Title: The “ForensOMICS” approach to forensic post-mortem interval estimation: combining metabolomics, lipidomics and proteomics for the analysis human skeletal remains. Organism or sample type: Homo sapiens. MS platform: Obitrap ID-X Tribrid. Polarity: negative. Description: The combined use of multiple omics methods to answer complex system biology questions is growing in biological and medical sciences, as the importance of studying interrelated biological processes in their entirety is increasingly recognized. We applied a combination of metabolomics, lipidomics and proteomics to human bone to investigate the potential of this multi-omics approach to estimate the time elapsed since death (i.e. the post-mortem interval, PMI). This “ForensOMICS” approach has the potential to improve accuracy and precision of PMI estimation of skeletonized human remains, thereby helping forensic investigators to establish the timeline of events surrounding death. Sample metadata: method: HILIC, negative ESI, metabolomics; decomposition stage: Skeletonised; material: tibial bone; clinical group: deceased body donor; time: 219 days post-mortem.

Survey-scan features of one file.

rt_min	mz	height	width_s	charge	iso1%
8.44	775.598	3.0e4	7	1	71
8.44	909.678	2.9e4	12	-	-
8.44	417.284	2.7e4	25	-	-
8.45	711.588	5.3e4	6	1	60
8.45	588.510	4.9e4	3	-	-
8.45	717.613	4.6e4	5	1	66
8.45	491.315	3.3e4	13	-	-
8.45	375.255	2.8e4	89	-	-
8.45	809.616	4.5e4	6	1	48
8.45	377.243	3.1e4	9	-	-
8.46	875.599	5.0e4	7	1	60
8.46	834.654	3.6e4	5	-	-
8.46	797.678	2.9e4	14	-	-
8.47	598.539	1.0e5	6	-	-
8.47	685.571	6.9e4	5	1	49
8.47	759.580	4.0e4	5	-	-
8.47	668.581	3.4e4	6	-	-
8.47	723.407	3.4e4	20	-	-
8.47	879.552	3.0e4	35	-	-
8.47	394.890	2.9e4	13	-	-
8.47	867.488	2.8e4	5	1	62
8.48	452.860	3.1e4	20	-	-
8.48	685.340	2.8e4	4	-	-
8.48	489.285	2.8e4	60	-	-
8.49	1007.707	6.0e4	6	1	62
8.49	789.621	5.8e4	6	1	53
8.51	588.497	5.1e4	3	-	-
8.52	628.550	7.3e4	3	-	-
8.53	618.520	5.5e4	7	1	51
8.53	709.361	4.9e4	5	-	-
8.53	789.473	3.8e4	21	-	-
8.53	637.586	3.4e4	5	-	-
8.53	538.527	2.9e4	10	-	-
8.54	800.623	1.1e5	5	1	48
8.54	1004.713	5.0e4	5	1	71
8.54	790.594	4.0e4	4	-	-
8.54	762.586	3.1e4	11	-	-
8.55	774.615	3.7e4	6	1	74
8.55	1137.730	3.1e4	15	-	-
8.56	521.467	1.3e5	5	1	34
8.56	674.462	1.3e5	5	1	49
8.56	644.460	3.7e4	6	-	-
8.56	646.457	3.5e4	4	-	-
8.56	704.547	3.5e4	4	-	-
8.56	842.563	2.8e4	8	-	-
8.56	784.582	2.7e4	5	-	-
8.57	649.550	7.9e4	5	1	40
8.57	800.539	4.1e4	4	-	-
8.57	511.438	3.3e4	5	-	-
8.58	994.593	1.6e5	5	1	50
8.58	662.547	8.6e4	5	1	39
8.58	916.578	8.0e4	4	1	44
8.58	1062.581	7.7e4	5	-	-
8.58	680.540	7.1e4	5	1	44
8.58	1056.564	5.2e4	4	1	49
8.58	644.536	4.4e4	4	-	-
8.58	1124.551	3.5e4	5	-	-
8.58	599.327	3.5e4	24	-	-
8.58	748.535	3.2e4	5	-	-
8.58	984.564	3.1e4	4	1	95
8.58	645.539	3.0e4	7	-	-
8.58	646.533	3.0e4	5	-	-
8.58	852.653	7.2e4	6	1	61
8.58	651.565	3.1e4	5	-	-
8.59	848.590	8.6e4	5	1	51
8.59	988.576	6.5e4	4	1	50
8.59	689.565	2.8e4	9	1	69
8.60	686.591	1.3e5	4	1	49
8.60	873.669	7.6e4	5	1	55
8.60	676.563	7.3e4	5	1	63
8.60	1130.568	4.8e4	4	-	-
8.60	598.539	4.3e4	6	1	57
8.60	1063.584	3.6e4	4	-	-
8.60	814.657	3.2e4	3	-	-
8.60	841.603	3.0e4	3	-	-
8.61	743.580	1.5e5	13	1	59
8.61	564.541	7.0e4	12	-	-
8.61	875.680	5.5e4	6	1	51
8.61	669.540	3.6e4	7	-	-
8.61	741.565	3.5e4	9	-	-
8.63	642.521	1.1e5	6	1	45
8.63	911.643	4.4e4	6	-	-
8.64	705.612	4.2e4	6	1	64
8.64	633.591	3.7e4	4	-	-
8.65	684.554	3.3e4	5	-	-
8.66	537.523	1.5e5	5	1	35
8.66	631.525	2.9e4	7	-	-
8.67	1031.685	6.3e4	6	1	62
8.68	626.526	1.4e5	6	-	-
8.68	793.594	1.1e5	6	1	50
8.68	720.408	9.2e4	80	1	58
8.68	356.279	9.0e4	5	1	34
8.68	861.580	5.3e4	4	1	33
8.68	536.197	4.1e4	25	1	47
8.68	893.663	3.5e4	4	-	-
8.68	888.460	3.0e4	21	-	-
8.69	654.565	1.3e5	5	1	38
8.69	817.641	1.2e5	5	1	67
8.69	632.487	1.1e5	5	1	55
8.69	762.454	8.8e4	64	-	-
8.69	614.526	8.6e4	6	-	-
8.69	698.591	8.0e4	5	1	43
8.69	739.535	4.1e4	6	-	-
8.69	688.562	3.7e4	5	-	-
8.69	395.907	3.0e4	9	-	-
8.69	607.325	3.0e4	4	-	-
8.69	748.429	2.9e4	106	-	-
8.69	491.315	2.9e4	3	-	-
8.70	1008.734	1.0e5	11	1	34
8.70	1074.716	9.8e4	11	1	59
8.70	589.554	9.3e4	6	1	54
8.70	644.536	7.4e4	5	1	47
8.70	750.533	4.9e4	6	1	65
8.70	829.676	4.1e4	5	-	-
8.70	1142.704	3.9e4	5	1	65
8.70	899.685	3.3e4	8	-	-
8.70	1137.732	2.8e4	5	-	-
8.71	859.576	2.9e4	18	-	-
8.71	658.366	2.7e4	105	-	-
8.72	749.537	6.1e4	7	-	-
8.72	845.631	2.8e4	6	-	-
8.72	611.381	2.7e4	18	-	-
8.73	733.589	1.2e5	6	1	39
8.73	852.571	8.6e4	5	1	42
8.73	828.672	7.9e4	5	-	-
8.73	855.631	7.9e4	6	1	64
8.73	421.297	6.4e4	57	-	-
8.73	830.579	5.9e4	3	-	-
8.73	728.602	5.8e4	6	1	51
8.73	838.554	4.9e4	6	1	64
8.73	755.612	4.2e4	5	-	-
8.73	718.571	3.8e4	7	-	-
8.73	724.595	3.6e4	9	-	-
8.73	844.628	2.9e4	3	-	-
8.73	1044.699	2.7e4	22	-	-
8.74	662.571	4.1e4	14	-	-
8.74	862.659	4.0e4	7	1	57
8.74	591.533	3.9e4	5	-	-
8.75	823.614	5.3e4	8	-	-
8.75	799.427	3.8e4	27	-	-
8.75	920.556	3.1e4	3	-	-
8.76	722.406	5.3e4	60	-	-
8.76	832.449	3.6e4	20	-	-
8.77	723.590	7.8e4	8	-	-
8.77	838.674	6.1e4	5	1	64
8.77	494.203	3.5e4	4	-	-
8.77	769.596	3.1e4	7	-	-
8.78	829.601	1.2e5	5	1	43
8.78	719.564	6.1e4	13	1	66
8.78	642.565	3.1e4	4	1	61
8.78	914.604	4.9e4	8	1	56
8.78	632.534	2.9e4	13	-	-
8.79	746.569	3.9e4	5	-	-
8.79	741.590	3.3e4	7	-	-
8.79	803.587	3.1e4	28	-	-
8.79	841.472	2.8e4	21	-	-
8.80	708.612	1.6e5	6	1	58
8.80	742.618	8.6e4	6	1	56
8.80	797.678	3.2e4	7	-	-
8.81	700.583	3.8e4	6	-	-
8.82	732.589	6.8e4	6	-	-
8.83	602.526	1.6e5	6	1	38
8.83	846.664	9.8e4	5	1	63
8.83	893.663	3.8e4	6	1	81
8.83	712.606	2.7e4	9	-	-
8.84	629.545	8.0e4	6	1	31
8.84	1085.718	5.6e4	7	1	83
8.84	726.532	4.3e4	6	1	70
8.84	440.284	3.2e4	39	-	-
8.84	840.653	2.7e4	5	-	-
8.85	1016.721	1.1e5	5	1	63
8.85	798.662	7.9e4	5	1	71
8.85	672.568	5.6e4	7	1	62
8.85	723.532	4.3e4	4	1	72
8.85	1084.709	3.0e4	3	-	-
8.85	872.679	2.8e4	7	1	54
8.86	682.596	9.6e4	5	1	39
8.86	626.545	6.8e4	3	1	31
8.87	599.526	1.1e5	5	1	42
8.87	825.621	4.5e4	8	1	56
8.87	669.582	3.5e4	9	-	-
8.88	869.778	3.7e4	4	1	65
8.89	656.581	1.4e5	5	1	51
8.89	1088.731	1.1e5	5	1	59
8.89	646.552	7.0e4	5	1	60
8.89	600.373	5.4e4	50	-	-
8.89	886.460	5.1e4	19	1	90
8.89	798.424	4.5e4	21	-	-
8.89	458.860	3.0e4	27	-	-
8.90	990.705	6.7e4	5	1	71
8.90	650.570	5.2e4	4	1	55
8.90	730.327	4.9e4	9	1	57
8.90	755.692	4.2e4	3	-	-
8.90	423.419	4.0e4	6	-	-
8.90	1156.718	3.9e4	6	1	76
8.90	805.511	3.5e4	9	-	-
8.90	628.542	3.0e4	5	-	-
8.90	1078.701	3.0e4	4	-	-
8.90	917.680	2.8e4	3	-	-
8.91	910.677	4.1e4	10	1	83
8.91	855.616	3.7e4	5	-	-
8.92	785.627	1.1e5	5	1	62
8.92	702.549	3.1e4	6	-	-
8.93	641.545	4.7e4	5	-	-
8.93	475.450	3.9e4	4	-	-
8.93	738.532	2.8e4	2	-	-
8.94	695.596	1.4e5	5	1	46
8.94	614.526	9.9e4	7	1	48
8.94	676.562	9.4e4	5	-	-
8.94	731.573	3.4e4	6	-	-
8.94	658.552	3.4e4	7	-	-
8.94	767.578	2.9e4	14	-	-
8.95	686.591	1.5e5	5	-	-
8.95	668.580	5.5e4	4	-	-
8.95	678.561	4.0e4	5	-	-
8.95	715.582	3.7e4	5	1	63
8.95	858.572	3.5e4	44	-	-
8.95	501.145	2.7e4	75	-	-
8.96	644.536	5.5e4	8	-	-
8.96	1055.615	2.8e4	3	1	88
8.97	654.565	9.6e4	6	1	62
8.97	847.643	5.2e4	5	1	69
8.97	677.565	2.9e4	5	-	-
8.98	993.645	1.1e5	6	1	58
8.98	1069.724	9.2e4	6	1	58
8.98	687.594	6.4e4	5	-	-
8.98	1139.745	5.9e4	5	-	-
8.98	844.627	5.0e4	2	-	-
8.98	1061.632	4.4e4	5	1	68
8.98	987.628	4.4e4	6	1	57
8.98	726.532	3.4e4	3	1	54
8.98	1129.620	2.9e4	3	1	57
8.98	473.398	6.5e4	5	1	43
8.98	676.587	3.9e4	5	-	-
8.98	915.630	3.7e4	3	-	-
8.99	626.526	1.3e5	6	1	45
8.99	938.649	6.8e4	5	1	52
8.99	761.570	5.3e4	5	1	62
8.99	653.546	5.1e4	6	-	-
9.00	1033.728	1.2e5	5	1	67
9.00	860.635	1.0e5	4	1	42
9.00	765.622	9.7e4	5	1	50
9.00	771.612	7.5e4	6	1	47
9.00	721.575	7.1e4	4	-	-
9.00	666.562	4.2e4	5	1	52
9.00	1140.750	4.2e4	7	-	-
9.00	811.627	3.4e4	3	-	-
9.00	849.641	3.2e4	6	-	-
9.01	840.469	5.1e4	42	-	-
9.01	744.583	3.3e4	15	-	-
9.01	961.611	3.0e4	5	1	63
9.01	712.604	2.9e4	11	-	-
9.02	899.643	1.6e5	6	1	60
9.02	578.557	1.2e5	11	-	-
9.02	967.630	5.7e4	6	1	72
9.02	1166.766	4.6e4	6	1	56
9.02	645.540	4.6e4	10	-	-
9.02	788.638	3.6e4	5	1	57
9.02	997.676	3.5e4	10	1	80
9.02	821.628	3.2e4	6	-	-
9.03	888.674	5.7e4	6	-	-
9.03	834.618	4.8e4	5	-	-
9.03	791.641	2.7e4	3	-	-
9.04	743.580	5.7e4	8	-	-
9.05	1165.762	4.8e4	8	-	-
9.05	749.583	3.8e4	5	1	60
9.05	752.409	3.3e4	19	-	-
9.05	680.580	2.9e4	5	1	64
9.06	626.570	4.2e4	5	1	61
9.06	608.319	3.0e4	12	-	-
9.06	912.639	2.9e4	3	-	-
9.07	747.606	8.7e4	4	1	57
9.07	619.526	5.4e4	6	1	43
9.07	844.593	4.6e4	4	1	70
9.07	843.616	4.2e4	12	-	-
9.07	769.627	3.1e4	7	-	-
9.08	798.601	1.6e5	5	1	56
9.08	742.617	1.4e5	5	1	44
9.08	732.588	1.0e5	4	-	-
9.08	673.391	6.9e4	46	-	-
9.08	751.407	5.4e4	15	-	-
9.08	746.520	4.4e4	4	1	48
9.08	553.545	3.5e4	6	-	-
9.08	881.659	3.2e4	4	-	-
9.09	774.484	1.3e5	82	1	37
9.09	445.258	1.0e5	104	-	-
9.09	897.739	4.0e4	5	1	68
9.09	729.623	3.9e4	4	-	-
9.09	790.476	3.0e4	47	-	-
9.09	765.454	3.0e4	32	-	-
9.09	824.621	2.8e4	7	-	-
9.09	809.624	2.8e4	2	-	-
9.10	523.507	9.9e4	6	1	36
9.10	529.460	4.8e4	5	-	-
9.10	855.616	3.6e4	5	-	-
9.10	700.411	3.2e4	33	-	-
9.10	661.515	3.0e4	3	-	-
9.10	694.538	3.0e4	7	-	-
9.11	671.545	1.2e5	5	1	39
9.11	1032.744	5.6e4	6	1	90
9.11	951.746	2.9e4	13	-	-
9.15	603.570	1.1e5	14	1	43
9.15	764.453	6.0e4	43	-	-
9.15	726.635	3.8e4	4	-	-
9.15	722.628	3.4e4	4	-	-
9.15	810.716	3.2e4	8	1	60
9.15	924.756	2.9e4	4	-	-
9.16	1102.746	6.0e4	5	1	75
9.17	922.656	1.4e5	5	1	53
9.17	763.456	5.6e4	30	-	-
9.17	910.679	3.0e4	5	-	-
9.17	923.754	2.8e4	7	-	-
9.18	668.581	6.6e4	6	1	46
9.18	990.644	4.7e4	6	1	89
9.18	658.552	3.8e4	6	1	61
9.19	626.570	5.1e4	6	1	41
9.19	830.535	4.1e4	17	-	-
9.19	629.585	3.8e4	13	1	46
9.19	687.587	3.1e4	6	-	-
9.20	927.673	3.5e4	3	-	-
9.20	731.544	3.0e4	21	-	-
9.20	494.834	2.8e4	33	-	-
9.20	859.577	2.8e4	11	-	-
9.21	859.686	1.2e5	6	1	62
9.21	696.612	1.1e5	5	1	47
9.21	688.584	3.0e4	5	-	-
9.22	686.583	8.1e4	5	-	-
9.22	785.626	4.9e4	6	1	48
9.22	674.394	3.6e4	74	-	-
9.22	964.629	3.5e4	7	-	-
9.22	682.597	3.0e4	3	-	-
9.22	957.648	2.7e4	16	-	-
9.23	818.625	9.4e4	5	1	62
9.23	896.641	6.8e4	6	1	52
9.23	670.595	2.9e4	11	-	-
9.24	874.610	8.1e4	15	-	-
9.24	997.674	5.7e4	8	1	66
9.24	446.261	2.9e4	29	-	-
9.25	565.554	6.6e4	7	1	41
9.25	833.667	5.6e4	4	-	-
9.25	646.552	3.3e4	4	-	-
9.26	793.594	1.1e5	6	1	56
9.26	640.622	6.2e4	6	1	45
9.26	901.701	4.9e4	5	1	51
9.26	838.615	4.8e4	19	-	-
9.26	751.500	3.3e4	77	-	-
9.28	861.580	4.9e4	5	1	61
9.28	356.922	2.9e4	13	-	-
9.28	999.683	2.7e4	5	-	-
9.29	752.547	1.4e5	6	-	-
9.29	702.578	1.3e5	5	1	58
9.29	706.557	9.2e4	5	1	38
9.29	871.685	4.9e4	5	-	-
9.29	758.564	4.3e4	5	1	69
9.29	904.568	3.6e4	7	1	52
9.29	870.630	3.2e4	9	-	-
9.29	898.551	3.0e4	5	-	-
9.29	780.597	3.0e4	4	-	-
9.29	855.560	2.8e4	12	-	-
9.29	926.720	2.7e4	3	-	-
9.30	836.580	1.1e5	5	1	44
9.30	830.565	6.7e4	4	-	-
9.30	734.528	4.3e4	4	1	48
9.30	706.593	3.1e4	9	-	-
9.30	560.883	3.0e4	21	-	-
9.31	682.573	1.5e5	6	1	49
9.31	707.592	1.4e5	5	1	41
9.31	884.680	9.6e4	5	1	45
9.31	804.579	8.1e4	6	1	66
9.31	797.678	2.8e4	14	1	50
9.32	692.609	6.6e4	4	-	-
9.32	1180.787	3.0e4	4	-	-
9.32	827.509	2.8e4	58	-	-
9.33	539.469	5.9e4	5	1	34
9.33	670.552	4.7e4	6	1	61
9.33	758.589	3.8e4	6	-	-
9.34	913.659	6.9e4	5	1	51
9.34	732.576	3.5e4	10	-	-
9.34	776.810	2.7e4	4	-	-
9.35	848.635	8.3e4	4	1	61
9.35	657.559	3.4e4	11	-	-
9.36	743.614	3.0e4	9	-	-
9.36	714.840	2.7e4	34	-	-
9.37	926.651	9.7e4	5	1	48
9.38	907.700	5.9e4	7	1	59
9.38	770.648	5.8e4	6	1	56
9.38	994.637	3.0e4	5	-	-
9.39	678.469	4.6e4	6	2	99
9.39	760.619	4.5e4	5	-	-
9.39	974.663	2.7e4	10	-	-
9.39	591.570	8.7e4	14	1	50
9.39	713.413	5.7e4	85	-	-
9.39	890.690	5.5e4	4	1	54
9.39	862.700	4.5e4	5	-	-
9.39	1016.581	3.8e4	4	-	-
9.40	948.594	1.0e5	4	1	48
9.40	780.561	1.0e5	14	-	-
9.40	778.556	8.0e4	6	1	55
9.40	870.579	6.1e4	5	-	-
9.40	810.611	4.7e4	5	1	44
